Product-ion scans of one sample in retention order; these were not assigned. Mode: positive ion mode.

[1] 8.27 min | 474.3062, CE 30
msms = {59.0604: 50.8, 88.1120: 100.0, 98.6823: 24.9, 133.6111: 27.2, 166.6305: 23.8, 288.6155: 26.4, 310.9040: 24.9}

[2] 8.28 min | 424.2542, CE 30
msms = {66.9890: 90.2, 153.9492: 96.5, 305.6924: 88.4, 416.7655: 100.0}

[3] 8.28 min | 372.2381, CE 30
msms = {51.1120: 23.8, 58.7123: 23.4, 88.1121: 100.0, 139.7926: 22.8, 240.9847: 27.1, 329.5842: 30.4}

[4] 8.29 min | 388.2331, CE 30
msms = {64.9668: 12.5, 88.1120: 100.0, 102.1279: 13.8, 203.8626: 12.5}

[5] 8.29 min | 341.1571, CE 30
msms = {73.7830: 98.9, 75.8793: 94.3, 92.9998: 100.0, 126.8219: 94.2, 328.7333: 91.0}

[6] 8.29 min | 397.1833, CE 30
msms = {57.8491: 91.6, 63.5031: 85.1, 76.4355: 81.8, 102.7824: 85.8, 165.0553: 100.0, 233.8764: 96.4}

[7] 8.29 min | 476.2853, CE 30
msms = {74.0965: 48.2, 88.1121: 100.0, 102.1280: 51.1, 149.9467: 38.8, 288.9988: 42.6}

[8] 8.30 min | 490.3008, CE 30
msms = {59.0603: 48.1, 67.0129: 30.4, 69.0021: 28.2, 88.1121: 100.0, 97.0650: 32.3, 101.0599: 35.5}

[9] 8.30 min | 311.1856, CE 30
msms = {109.1014: 100.0, 144.4907: 91.7}

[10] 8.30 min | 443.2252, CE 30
msms = {55.2140: 44.6, 56.7243: 44.9, 59.0604: 100.0, 88.1123: 53.0, 181.4387: 47.4}

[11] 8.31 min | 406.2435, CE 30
msms = {58.8741: 32.0, 69.7283: 26.9, 88.1121: 100.0, 88.7291: 27.5, 103.4650: 31.8, 162.0296: 28.9, 308.8889: 27.3}

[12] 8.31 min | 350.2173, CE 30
msms = {51.6706: 82.4, 54.3214: 100.0, 322.1534: 90.5}

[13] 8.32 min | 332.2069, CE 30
msms = {88.1120: 100.0, 130.9554: 40.1, 169.0868: 69.4, 172.1658: 43.6, 247.9877: 42.6, 251.1631: 47.1}

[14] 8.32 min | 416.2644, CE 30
msms = {51.1170: 38.1, 51.7253: 35.4, 56.8451: 35.3, 57.1353: 30.4, 58.1281: 41.6, 64.6846: 35.7, 88.1121: 100.0, 117.5358: 32.1, 261.4895: 34.1, 301.0762: 28.3}

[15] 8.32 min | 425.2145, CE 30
msms = {60.5595: 88.2, 97.0092: 97.3, 351.1775: 83.7, 406.9542: 100.0}

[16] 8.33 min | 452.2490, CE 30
msms = {62.1327: 83.6, 88.1121: 97.1, 145.2706: 100.0, 270.5026: 84.3, 330.2705: 82.2}

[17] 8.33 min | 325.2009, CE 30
msms = {84.4518: 100.0, 138.3774: 84.5}

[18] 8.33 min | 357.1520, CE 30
msms = {56.7884: 100.0, 81.2513: 92.2, 84.8230: 99.6, 138.8234: 97.6, 147.8619: 93.2, 169.3191: 97.3, 211.3408: 99.2}

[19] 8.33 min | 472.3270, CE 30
msms = {50.9598: 32.2, 74.0441: 30.5, 88.1121: 100.0, 273.7860: 38.9, 303.7636: 34.9, 352.3848: 39.0}

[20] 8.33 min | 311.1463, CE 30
msms = {108.0902: 80.4, 123.0423: 87.6, 311.1483: 100.0}

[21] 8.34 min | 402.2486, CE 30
msms = {59.0604: 40.3, 88.1121: 100.0, 102.1278: 34.2, 109.1015: 32.0, 123.0817: 28.8}

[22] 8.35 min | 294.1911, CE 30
msms = {57.5538: 79.6, 64.5995: 81.0, 69.8423: 80.1, 70.2372: 100.0}

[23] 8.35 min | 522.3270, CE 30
msms = {88.1119: 98.7, 93.1285: 71.1, 97.0648: 100.0, 102.1275: 91.7, 153.9627: 62.2, 239.1192: 70.8}

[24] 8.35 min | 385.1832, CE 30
msms = {52.9467: 30.1, 88.1119: 100.0, 97.0649: 32.1, 102.1278: 59.5, 109.0647: 71.3, 119.9894: 36.6}

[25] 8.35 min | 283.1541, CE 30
msms = {84.3939: 82.5, 101.4813: 81.8, 125.2725: 100.0}

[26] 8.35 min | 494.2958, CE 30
msms = {63.1738: 100.0, 68.5858: 77.0, 70.8279: 93.7, 92.6700: 83.7, 122.8217: 79.7, 291.3401: 73.3}

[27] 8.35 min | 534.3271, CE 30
msms = {60.0606: 83.3, 88.1119: 100.0, 99.9070: 61.1, 113.0594: 67.2, 206.2398: 71.3, 312.9093: 61.3, 401.4122: 71.0}

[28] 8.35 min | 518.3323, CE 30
msms = {88.1120: 100.0, 102.1275: 44.4, 178.2169: 40.6, 245.2864: 48.7, 396.3061: 42.5}

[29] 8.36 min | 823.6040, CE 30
msms = {123.1170: 13.7, 184.0736: 15.4, 202.1077: 9.2, 283.2635: 9.5, 284.1865: 15.7, 340.3213: 100.0, 366.3357: 6.1, 402.2112: 6.6, 623.5013: 24.5, 823.6036: 61.8}

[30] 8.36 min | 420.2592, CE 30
msms = {56.5638: 79.5, 75.5022: 64.2, 88.1122: 100.0, 103.5987: 72.6}

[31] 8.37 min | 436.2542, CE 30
msms = {71.0855: 12.2, 149.0229: 100.0, 167.0343: 24.8, 383.1396: 9.6}

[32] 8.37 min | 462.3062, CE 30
msms = {59.0605: 48.4, 88.1123: 100.0, 90.1104: 26.9, 102.1276: 37.0, 112.1242: 26.5, 113.0597: 31.2, 337.9161: 28.2, 366.7652: 28.8}

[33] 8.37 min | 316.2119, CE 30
msms = {57.9502: 58.5, 65.0213: 66.8, 86.9455: 61.5, 102.0910: 85.6, 111.0435: 79.5, 123.0820: 70.3, 316.2138: 100.0}

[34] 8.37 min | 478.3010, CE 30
msms = {59.0605: 7.2, 88.1120: 100.0, 97.0644: 9.1, 160.9863: 7.2}

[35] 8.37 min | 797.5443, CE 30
msms = {184.0740: 95.3, 261.0908: 55.2, 325.3479: 53.6, 611.5039: 100.0}

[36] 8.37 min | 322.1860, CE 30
msms = {56.9973: 81.0, 57.0583: 86.0, 80.9342: 85.0, 144.0523: 77.4, 154.1222: 87.1, 273.2111: 100.0, 275.7038: 80.2}

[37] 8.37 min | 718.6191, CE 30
msms = {86.9123: 26.5, 184.0737: 100.0, 186.8651: 25.3, 232.1787: 28.9}

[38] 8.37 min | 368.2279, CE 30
msms = {54.3027: 78.9, 58.1159: 85.4, 71.8737: 87.2, 86.2539: 91.7, 94.3768: 88.0, 152.1213: 92.0, 156.8362: 100.0, 216.5584: 95.6, 327.4417: 78.1}

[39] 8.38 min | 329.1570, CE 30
msms = {63.9718: 82.1, 64.0320: 88.0, 67.9145: 86.9, 96.9628: 93.7, 106.1145: 84.9, 110.8574: 93.6, 113.8444: 92.8, 115.9804: 81.4, 123.0802: 100.0, 149.8940: 84.4, 160.9013: 91.2, 182.0702: 87.0, 196.8377: 82.3, 245.8561: 83.3}

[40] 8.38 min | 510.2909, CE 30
msms = {59.0605: 66.0, 88.1121: 100.0, 92.5524: 67.8, 461.8670: 64.2}

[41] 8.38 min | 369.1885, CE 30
msms = {53.4414: 96.1, 75.6244: 98.4, 101.5573: 100.0, 126.7923: 85.7}

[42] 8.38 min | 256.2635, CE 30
msms = {86.0061: 14.8, 111.0438: 25.0, 193.1214: 17.0, 256.2629: 100.0}

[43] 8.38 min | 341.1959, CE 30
msms = {51.9688: 100.0, 289.2282: 99.2, 312.7096: 89.6}

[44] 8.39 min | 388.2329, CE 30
msms = {75.9739: 13.9, 88.1119: 100.0, 222.1323: 15.2, 323.8721: 14.0}

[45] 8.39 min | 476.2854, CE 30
msms = {59.0601: 70.8, 74.0963: 68.9, 88.1120: 100.0, 269.2883: 46.2, 307.7373: 43.6}

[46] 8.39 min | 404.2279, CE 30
msms = {59.0605: 34.1, 88.1121: 100.0, 97.0650: 57.3, 225.9478: 34.9, 358.1612: 32.0}

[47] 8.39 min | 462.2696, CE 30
msms = {59.0603: 60.0, 88.1121: 100.0, 97.0647: 64.4, 181.1480: 50.7, 233.8973: 40.3, 364.9698: 41.4}

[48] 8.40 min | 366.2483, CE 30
msms = {52.8147: 85.8, 55.4271: 89.7, 72.5171: 89.7, 102.4629: 89.7, 166.3158: 87.1, 194.7527: 86.8, 195.4559: 91.0, 232.3750: 90.1, 338.2312: 100.0, 342.4680: 99.0, 363.1778: 84.6}

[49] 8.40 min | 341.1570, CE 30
msms = {56.2702: 86.9, 71.9450: 88.5, 112.4964: 93.0, 209.0773: 82.8, 280.3658: 100.0, 288.8505: 83.9}

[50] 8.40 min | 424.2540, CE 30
msms = {52.9485: 91.9, 60.8633: 78.8, 89.0598: 100.0, 100.8512: 86.5, 120.5049: 74.6, 127.6746: 83.3}

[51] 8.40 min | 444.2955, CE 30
msms = {59.0604: 46.1, 61.9492: 27.7, 88.1120: 100.0, 102.1276: 37.2, 121.1266: 26.8}

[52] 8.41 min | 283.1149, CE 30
msms = {82.9688: 94.2, 88.8639: 85.0, 169.0867: 100.0, 210.0345: 88.0}

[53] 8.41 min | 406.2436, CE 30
msms = {68.9254: 77.0, 101.8582: 75.2, 121.1003: 100.0, 153.1717: 81.0, 311.0663: 87.5}

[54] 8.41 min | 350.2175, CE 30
msms = {59.0391: 98.4, 63.2060: 95.7, 95.5322: 91.8, 124.4351: 95.7, 155.2780: 90.9, 160.5242: 100.0, 208.6786: 97.9}

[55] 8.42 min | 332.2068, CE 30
msms = {68.4781: 58.7, 68.7258: 50.4, 71.1095: 56.4, 88.1122: 100.0}

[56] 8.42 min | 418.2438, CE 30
msms = {88.1120: 100.0, 102.1286: 36.6, 122.0025: 42.0, 194.2392: 35.4}

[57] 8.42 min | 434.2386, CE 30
msms = {64.7362: 32.1, 73.0528: 35.3, 88.1120: 100.0}

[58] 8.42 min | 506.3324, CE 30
msms = {78.0978: 29.0, 87.6113: 26.9, 88.1121: 100.0, 98.5684: 27.3, 216.5131: 28.2, 337.0608: 30.8}

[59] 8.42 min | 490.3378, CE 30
msms = {53.0847: 28.5, 88.1120: 100.0, 111.2808: 25.3, 142.8913: 27.5, 167.7499: 26.2, 201.0215: 24.9}

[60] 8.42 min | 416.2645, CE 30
msms = {54.4948: 32.3, 88.1120: 100.0, 130.5758: 34.1, 392.9555: 32.3}

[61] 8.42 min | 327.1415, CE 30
msms = {53.7799: 94.7, 89.3443: 84.8, 112.9327: 99.1, 253.6715: 100.0}

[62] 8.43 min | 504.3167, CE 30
msms = {59.0602: 44.8, 78.0333: 36.3, 83.9205: 32.1, 88.1121: 100.0, 499.0007: 39.8}

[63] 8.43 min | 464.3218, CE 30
msms = {63.0356: 64.1, 74.0963: 74.2, 88.1119: 100.0, 113.0590: 67.4, 144.0384: 82.0}

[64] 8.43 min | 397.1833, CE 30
msms = {59.0605: 92.6, 108.9688: 100.0, 163.8143: 92.7, 206.0160: 97.9, 237.7296: 95.6, 267.7780: 91.1}

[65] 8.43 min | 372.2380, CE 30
msms = {52.1171: 30.5, 54.9448: 28.6, 69.2048: 35.7, 88.1121: 100.0, 134.1691: 30.2}

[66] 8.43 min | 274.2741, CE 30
msms = {111.0806: 26.3, 169.1203: 25.8, 193.1235: 21.7, 239.1278: 26.9, 257.1380: 20.1, 274.2741: 100.0}

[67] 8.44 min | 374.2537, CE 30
msms = {77.9031: 38.0, 88.1121: 100.0, 191.8009: 36.4, 249.7748: 39.4, 307.9647: 32.6}

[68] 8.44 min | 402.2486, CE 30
msms = {70.8867: 26.2, 88.1120: 100.0, 102.1280: 57.7, 135.1741: 33.0}

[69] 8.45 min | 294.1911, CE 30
msms = {68.6268: 100.0, 85.7607: 88.6, 101.9248: 91.7, 103.1735: 78.2, 129.0514: 92.4, 136.1782: 93.2, 164.7040: 94.3}

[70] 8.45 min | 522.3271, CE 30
msms = {56.0430: 54.7, 66.9023: 54.2, 88.1119: 100.0, 97.0647: 77.4, 99.0439: 73.8, 293.1094: 46.9, 492.2299: 57.7}

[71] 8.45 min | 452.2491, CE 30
msms = {74.8707: 78.5, 86.8399: 100.0, 89.0594: 89.8, 101.2766: 84.2, 277.8957: 88.0, 369.7880: 82.5}

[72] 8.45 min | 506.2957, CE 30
msms = {59.0601: 44.8, 67.0604: 39.2, 88.1121: 100.0, 151.9167: 44.1, 171.8950: 41.0, 204.2005: 41.2, 312.8679: 40.0}

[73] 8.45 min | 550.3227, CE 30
msms = {59.0603: 84.6, 84.0971: 69.8, 149.1375: 81.3, 181.8668: 100.0, 235.8546: 71.0, 288.0168: 87.3, 418.4852: 92.1, 513.2632: 77.3}

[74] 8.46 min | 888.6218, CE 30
msms = {119.0859: 6.1, 184.0730: 100.0, 672.0540: 4.5}

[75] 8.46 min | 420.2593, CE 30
msms = {58.6939: 84.0, 60.5764: 86.8, 76.6736: 78.0, 98.3947: 86.2, 123.0809: 97.9, 126.8456: 80.5, 207.9441: 100.0}

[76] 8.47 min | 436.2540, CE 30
msms = {97.5762: 13.1, 149.0229: 100.0, 167.0338: 32.1, 240.7914: 12.7}

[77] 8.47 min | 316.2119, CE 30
msms = {60.3681: 78.4, 79.8517: 69.6, 111.0438: 100.0, 243.2707: 79.4, 316.2142: 85.0}

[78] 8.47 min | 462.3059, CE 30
msms = {88.1120: 100.0, 97.0650: 43.6, 103.0997: 40.7, 183.9649: 35.6, 237.8854: 46.4}

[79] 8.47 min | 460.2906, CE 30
msms = {59.0605: 50.4, 88.1119: 72.8, 119.0859: 63.4, 150.0418: 48.6, 159.0657: 100.0, 162.8740: 42.9, 313.7476: 46.9}

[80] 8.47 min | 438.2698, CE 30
msms = {57.9979: 49.6, 89.0594: 100.0, 133.0855: 90.2, 186.2166: 50.6, 340.3217: 98.3}

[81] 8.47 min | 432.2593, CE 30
msms = {54.8711: 20.8, 71.1391: 22.2, 76.5055: 19.7, 88.1121: 100.0, 96.3772: 20.8, 150.2938: 19.0, 155.2971: 19.8, 208.3821: 19.9, 225.9908: 26.2, 358.3476: 20.4}

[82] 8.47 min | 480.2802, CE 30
msms = {62.0599: 44.2, 71.9231: 24.8, 88.1117: 29.1, 380.3892: 100.0}

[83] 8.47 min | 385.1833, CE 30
msms = {95.0855: 92.4, 97.0645: 86.5, 109.0645: 100.0}

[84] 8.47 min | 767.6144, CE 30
msms = {146.1175: 22.0, 184.0731: 100.0, 185.0768: 14.0, 340.3214: 9.9, 767.6186: 14.2}

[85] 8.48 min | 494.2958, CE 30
msms = {145.4760: 100.0, 349.9478: 98.9}

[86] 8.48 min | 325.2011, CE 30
msms = {107.0497: 83.7, 169.0878: 91.4, 210.9101: 80.3, 287.7566: 100.0}

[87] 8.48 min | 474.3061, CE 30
msms = {60.0055: 30.0, 88.1123: 100.0, 211.1028: 33.0, 409.2596: 27.4}

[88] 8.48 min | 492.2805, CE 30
msms = {88.1118: 58.9, 99.0434: 35.2, 102.1273: 62.6, 126.9567: 33.9, 149.0234: 100.0, 197.0839: 33.9}

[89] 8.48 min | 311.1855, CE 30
msms = {70.9030: 91.1, 123.0811: 100.0, 143.9173: 84.4, 197.7994: 90.1, 280.1076: 86.3}

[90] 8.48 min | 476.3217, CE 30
msms = {52.7097: 72.4, 59.0603: 96.2, 88.1120: 100.0, 108.1834: 70.7, 170.8808: 70.3}

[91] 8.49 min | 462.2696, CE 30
msms = {59.0605: 55.0, 88.1118: 100.0, 94.0401: 40.1, 152.0988: 46.3, 217.0273: 47.9, 285.1557: 43.1, 416.6833: 43.8}

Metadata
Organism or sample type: Caenorhabditis elegans
Acquired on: Thermo Orbitrap ID-X Tribrid
Study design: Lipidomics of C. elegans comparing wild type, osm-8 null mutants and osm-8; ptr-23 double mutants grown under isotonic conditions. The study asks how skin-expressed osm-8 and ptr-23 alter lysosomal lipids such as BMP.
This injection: time: day 1 adult; material: whole worms (day 1 adults); method: positive mode lipidomics, C18; medium: NGM plates with OP50, 51 mM NaCl; genotype: osm-8(dr170) mutant
Dataset: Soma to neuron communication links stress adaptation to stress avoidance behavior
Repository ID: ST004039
